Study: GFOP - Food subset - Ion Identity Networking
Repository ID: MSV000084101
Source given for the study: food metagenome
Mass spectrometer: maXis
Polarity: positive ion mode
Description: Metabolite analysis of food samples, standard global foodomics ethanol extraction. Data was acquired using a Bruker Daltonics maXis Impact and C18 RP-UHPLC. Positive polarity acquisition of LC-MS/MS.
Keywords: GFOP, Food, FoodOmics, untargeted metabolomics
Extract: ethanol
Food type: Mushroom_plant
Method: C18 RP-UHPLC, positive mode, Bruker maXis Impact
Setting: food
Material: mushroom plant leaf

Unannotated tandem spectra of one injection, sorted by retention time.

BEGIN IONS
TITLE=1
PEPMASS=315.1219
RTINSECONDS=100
105.0352 31
106.0361 4
147.0426 12
149.0603 100
150.0620 5
163.0361 3
END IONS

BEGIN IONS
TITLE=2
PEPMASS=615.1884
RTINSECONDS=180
137.0239 3
301.0715 13
329.0654 4
337.0411 4
337.1047 100
338.1078 19
END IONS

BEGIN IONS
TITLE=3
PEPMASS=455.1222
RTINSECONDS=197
98.9754 5
116.9869 6
158.9977 24
177.0067 14
293.0709 22
311.0806 100
312.0841 16
329.0891 5
335.0764 7
353.0874 10
354.0967 5
455.1256 10
END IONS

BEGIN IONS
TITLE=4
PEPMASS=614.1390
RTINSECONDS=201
121.0286 19
315.0492 32
325.0723 27
337.0702 25
345.0606 53
355.0824 39
369.0606 35
379.0810 31
391.0777 13
399.0689 17
409.0910 17
411.0659 18
421.0924 15
427.1002 17
429.0493 49
439.1039 27
441.0504 28
447.0577 23
447.0876 21
457.1118 42
459.0595 31
465.1049 17
471.0609 36
479.0942 24
481.1096 14
483.0608 14
497.1047 40
509.1044 22
513.0704 13
527.1155 23
531.0817 40
532.0861 16
543.0775 19
581.1250 34
599.1384 100
600.1404 19
END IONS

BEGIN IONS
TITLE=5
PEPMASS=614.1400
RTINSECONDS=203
315.0471 26
325.0725 15
329.0652 24
337.0705 21
345.0600 62
346.0612 12
355.0816 23
369.0582 34
379.0773 13
399.0417 16
399.0699 18
409.0959 12
411.0705 19
413.0892 12
429.0539 29
429.0822 33
431.1024 13
439.1011 18
441.0507 17
447.0915 27
449.1065 57
450.1112 19
453.0506 11
457.1169 30
459.0614 24
465.1042 19
471.0611 19
479.0938 31
497.1063 39
509.1099 19
527.1150 22
531.0777 24
563.1136 16
581.1243 35
599.1388 100
600.1399 31
END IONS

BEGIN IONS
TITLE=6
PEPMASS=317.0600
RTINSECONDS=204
98.9764 5
105.0340 33
149.0588 100
150.0646 11
216.0418 7
230.0344 4
END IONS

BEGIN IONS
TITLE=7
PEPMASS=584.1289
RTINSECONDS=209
325.0708 29
337.0701 32
349.0716 18
355.0793 28
379.0809 52
391.0826 48
392.0860 14
399.0393 29
409.0938 73
410.0953 18
411.0383 21
427.1036 52
429.0495 54
430.0536 20
431.0639 15
441.0514 53
447.0609 21
449.0829 27
457.1129 14
459.0609 96
467.0963 30
471.0596 33
479.0991 25
481.1129 14
483.0606 22
497.1038 28
499.1255 13
501.0711 38
509.1077 15
511.1231 42
527.1136 21
529.1364 15
543.0868 14
551.1182 29
569.1261 100
570.1237 19
END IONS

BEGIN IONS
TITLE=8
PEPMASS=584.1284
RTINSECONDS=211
273.0723 10
325.0734 12
337.0707 12
355.0808 10
379.0809 35
391.0783 19
397.0917 9
399.0382 20
409.0924 28
411.0351 14
427.1018 18
429.0498 34
431.0692 10
437.0836 10
441.0524 24
445.1119 11
449.0893 15
457.1112 10
459.0597 39
460.0656 9
461.0837 10
467.0940 25
471.0606 22
479.0957 15
497.1048 25
501.0703 12
509.1078 10
511.1227 14
527.1182 16
529.1352 11
531.0791 10
533.1067 17
543.0803 18
551.1139 34
569.1253 100
570.1306 22
END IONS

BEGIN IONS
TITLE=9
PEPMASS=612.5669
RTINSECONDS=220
287.0543 100
288.0562 17
289.0609 4
303.0508 11
329.0630 4
413.0829 3
429.0395 3
431.0963 6
449.1059 9
471.0904 5
END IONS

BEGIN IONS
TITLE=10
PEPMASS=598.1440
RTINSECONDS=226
137.0238 9
287.0559 45
288.0606 11
289.0705 37
307.0621 12
325.0700 23
326.0755 10
329.0666 15
335.0517 17
337.0676 12
349.0712 12
353.0661 17
365.0651 11
379.0837 10
387.0392 10
391.0812 11
409.0934 28
413.0865 12
419.0693 9
421.0935 23
427.1023 13
431.1009 9
437.0860 45
438.0887 11
439.1019 29
440.1062 10
449.1058 9
455.0953 100
456.1009 16
457.1111 21
475.1026 9
481.1121 20
505.1125 8
523.1215 12
541.1321 20
559.1433 13
END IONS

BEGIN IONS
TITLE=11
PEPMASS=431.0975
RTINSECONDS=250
181.0440 3
283.0575 6
287.0530 9
297.0727 4
299.0551 100
300.0584 26
310.0472 5
311.0551 17
313.0687 22
314.0784 4
323.0531 10
324.0658 7
325.0688 20
326.0725 4
327.0466 5
327.0848 5
328.0628 4
329.0656 37
330.0696 4
339.0600 10
339.0856 12
340.0870 6
341.0653 6
351.0520 4
353.0650 10
354.0666 5
367.0834 21
368.0841 5
369.0591 6
377.0623 4
385.0929 5
395.0741 36
396.0808 7
413.0830 7
414.0791 3
431.1028 4
END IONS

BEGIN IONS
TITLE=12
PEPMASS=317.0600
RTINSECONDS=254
105.0336 37
149.0605 100
150.0645 12
END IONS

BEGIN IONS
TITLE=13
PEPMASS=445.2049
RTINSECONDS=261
158.9958 1
177.0067 1
189.0121 1
201.0012 1
219.0149 1
231.0173 1
237.0249 2
275.0719 1
291.0405 1
309.0485 1
313.1617 3
333.0795 23
334.0842 2
335.0929 2
347.1387 8
348.1430 2
365.1492 1
445.2046 100
END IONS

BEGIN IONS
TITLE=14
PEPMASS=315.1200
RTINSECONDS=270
105.0341 32
149.0602 100
150.0648 12
235.0601 3
281.1040 4
END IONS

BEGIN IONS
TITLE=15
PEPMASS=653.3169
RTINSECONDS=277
97.0630 4
121.0655 4
125.0594 11
137.0620 4
143.0710 10
145.1036 5
159.1164 3
163.1151 6
173.0978 8
187.1103 18
191.1071 3
205.1236 20
206.1258 4
207.0643 6
215.1068 15
233.1181 11
251.1270 5
337.1051 100
338.1086 22
339.1082 3
395.1718 4
413.1779 6
622.0248 3
END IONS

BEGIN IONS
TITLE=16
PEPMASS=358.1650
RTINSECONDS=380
73.0299 4
98.9742 7
116.9861 6
131.0023 21
134.9938 4
147.0300 17
149.0116 30
155.0285 4
156.0375 100
158.9955 15
161.0136 4
167.0215 26
170.9970 7
173.0136 5
177.0053 15
177.0391 5
182.0330 6
185.0104 4
189.0068 12
191.0245 11
203.0232 7
217.0388 9
219.0188 5
227.0258 4
228.0579 16
233.0319 4
235.0522 4
237.0578 5
261.0256 4
277.1381 13
279.0429 5
293.0559 10
311.0653 22
317.1799 13
335.1886 22
358.1653 13
END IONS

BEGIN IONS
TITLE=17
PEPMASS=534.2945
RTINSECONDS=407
81.0708 3
93.0708 4
95.0853 4
107.0865 4
109.1017 6
121.1013 5
123.1161 4
131.0000 5
135.1161 6
147.0313 5
147.1181 4
149.0129 5
149.1321 6
156.0363 57
158.9956 4
161.1314 4
167.0222 3
173.1323 4
177.0078 6
196.1125 4
203.0524 4
243.2096 7
261.2215 35
262.2260 6
277.1378 100
278.1405 9
293.0546 10
311.0667 9
317.1797 6
335.1886 8
335.2582 15
336.2590 3
353.2671 5
534.2958 29
END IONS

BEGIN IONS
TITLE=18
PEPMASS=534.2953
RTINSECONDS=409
95.0871 6
107.0863 8
109.1001 10
121.1014 9
131.0871 6
133.0990 6
135.1146 10
145.1003 8
147.0335 14
149.0133 6
149.1311 9
156.0368 58
157.0478 5
158.9960 7
161.1305 10
163.1495 7
177.0061 12
185.0432 8
195.0009 6
203.0500 5
205.1615 5
243.2112 9
259.0780 5
261.2213 57
262.2269 13
277.1374 100
278.1400 8
279.2324 5
293.0563 10
311.0630 13
317.1753 7
335.1878 17
335.2562 16
353.2749 6
375.2527 5
534.2919 17
END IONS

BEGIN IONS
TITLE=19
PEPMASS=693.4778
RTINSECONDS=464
337.1065 5
693.4788 100
END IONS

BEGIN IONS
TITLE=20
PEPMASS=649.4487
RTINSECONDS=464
271.0623 2
337.1050 25
338.1089 2
649.4495 100
END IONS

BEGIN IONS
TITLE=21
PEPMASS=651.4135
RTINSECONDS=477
109.1022 15
145.1006 5
229.1417 33
289.2193 5
301.2163 8
335.2598 7
337.1018 100
338.1091 22
597.3836 6
615.3849 7
633.3983 13
634.4034 7
637.3004 9
END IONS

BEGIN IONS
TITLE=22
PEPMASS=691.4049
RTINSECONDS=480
337.1083 7
376.2496 12
413.1794 15
519.2979 4
691.4028 100
END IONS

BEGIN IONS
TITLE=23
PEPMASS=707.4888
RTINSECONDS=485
273.2220 2
291.2342 3
583.4778 2
707.4925 100
END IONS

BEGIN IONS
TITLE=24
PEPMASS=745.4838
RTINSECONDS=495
109.1047 6
121.1035 9
123.1164 9
135.1191 5
148.9977 97
167.0074 12
263.2390 12
311.2599 6
337.2708 7
467.2524 9
573.4102 6
573.4853 100
574.4933 38
575.4917 14
597.4880 29
598.4833 9
599.4983 18
600.4975 6
617.4542 11
619.4667 50
620.4722 26
621.4847 17
743.4630 16
745.4795 72
END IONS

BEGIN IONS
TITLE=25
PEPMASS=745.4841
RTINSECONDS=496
97.1041 5
109.1002 5
121.1023 6
135.1152 5
148.9976 95
167.0089 8
261.2295 5
263.2408 14
335.2546 5
337.2763 5
465.2390 11
467.2490 6
573.4877 100
574.4917 43
575.4999 15
597.4875 30
598.4926 13
599.5037 14
600.5065 8
617.4501 6
618.4524 6
619.4081 8
619.4677 62
620.4728 30
621.4744 14
622.4918 7
743.4601 12
745.4794 60
END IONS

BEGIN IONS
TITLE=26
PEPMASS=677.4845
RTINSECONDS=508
184.0741 32
337.0993 7
338.1086 4
365.1341 13
366.1404 5
677.4799 100
END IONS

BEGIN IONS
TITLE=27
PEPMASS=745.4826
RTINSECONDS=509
95.0854 4
109.1027 6
135.1171 3
148.9977 100
150.0003 4
167.0071 10
263.2361 9
264.2415 4
311.2613 6
337.2736 7
465.2402 10
467.2540 9
483.2475 3
485.2664 3
573.4868 75
574.4945 30
575.4999 13
597.4894 26
598.4948 9
599.4998 13
600.5040 5
617.4474 4
619.4695 65
620.4735 31
621.4768 15
637.4775 4
743.4335 12
745.4753 85
END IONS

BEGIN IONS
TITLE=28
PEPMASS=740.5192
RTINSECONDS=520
83.0879 5
123.1175 5
137.1264 4
147.1177 4
148.9976 65
161.1312 3
167.0100 5
183.0424 6
261.2191 4
304.2670 4
306.2784 88
307.2813 19
308.2938 8
335.2588 11
337.1091 4
337.2743 55
338.2767 8
339.2798 5
465.2430 7
467.2606 7
559.4042 3
573.4862 42
595.4738 7
597.4874 100
598.4873 26
599.5044 13
617.4625 7
619.4714 52
620.4828 7
END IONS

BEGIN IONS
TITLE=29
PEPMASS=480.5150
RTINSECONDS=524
256.2638 11
480.5150 100
END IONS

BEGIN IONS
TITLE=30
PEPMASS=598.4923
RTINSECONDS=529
95.0871 4
121.1014 5
263.2388 3
535.2589 19
536.2643 4
594.2781 3
595.2822 100
596.2869 24
598.4894 9
END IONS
